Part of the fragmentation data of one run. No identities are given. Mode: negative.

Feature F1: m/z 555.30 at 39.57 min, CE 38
strong (>30%): 509.23

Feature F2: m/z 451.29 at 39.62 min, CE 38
strong (>30%): 405.19

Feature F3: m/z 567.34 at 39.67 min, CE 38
strong (>30%): 405.18
weak (<5%): 243.23

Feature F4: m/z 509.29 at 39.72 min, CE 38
strong (>30%): 347.16
medium (5-30%): 160.99 179.00 488.97

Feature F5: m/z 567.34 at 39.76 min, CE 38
strong (>30%): 405.20
weak (<5%): 243.23

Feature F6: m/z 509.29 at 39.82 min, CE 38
strong (>30%): 347.14
medium (5-30%): 161.03 178.98
weak (<5%): 488.97

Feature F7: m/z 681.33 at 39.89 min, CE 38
strong (>30%): 635.05
medium (5-30%): 613.04
weak (<5%): 660.97

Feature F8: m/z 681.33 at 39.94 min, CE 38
strong (>30%): 635.04
medium (5-30%): 613.16
weak (<5%): 567.28 660.94

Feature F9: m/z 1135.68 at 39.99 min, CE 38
strong (>30%): 567.31

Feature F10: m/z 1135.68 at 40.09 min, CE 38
strong (>30%): 567.32
weak (<5%): 405.13

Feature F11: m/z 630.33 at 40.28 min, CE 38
strong (>30%): 609.90 610.96 612.18
medium (5-30%): 335.09 383.76 396.31 403.20 429.62 434.20 465.86 479.12 483.26 486.01 486.88 491.45 507.08 510.11 511.69 515.62 527.98 530.16 544.13 546.80 550.33 562.77 567.16 567.88 569.96 570.99 586.12 587.24 589.96 590.93 591.99 594.25 613.13

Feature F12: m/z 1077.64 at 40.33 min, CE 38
strong (>30%): 509.32 567.32
medium (5-30%): 918.60 1016.97 1058.05
weak (<5%): 405.31 1033.90 1037.72 1052.56 1056.95

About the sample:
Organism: Homo sapiens
Instrument: Thermo LTQ XL
Treatment: delipidation
Material: LAT1-4F2hc complex purified from HEK cells
Method: reversed phase C18, LC-MS/MS, Thermo LTQ XL
Genotype: wild type
Sample: chromatography: Reversed phase; Thermo Acclaim PepMap 100 C18 (150 x 0.007 mm, 3um, 100A)
Title: LAT1-4F2hc Lipidomics
Accession: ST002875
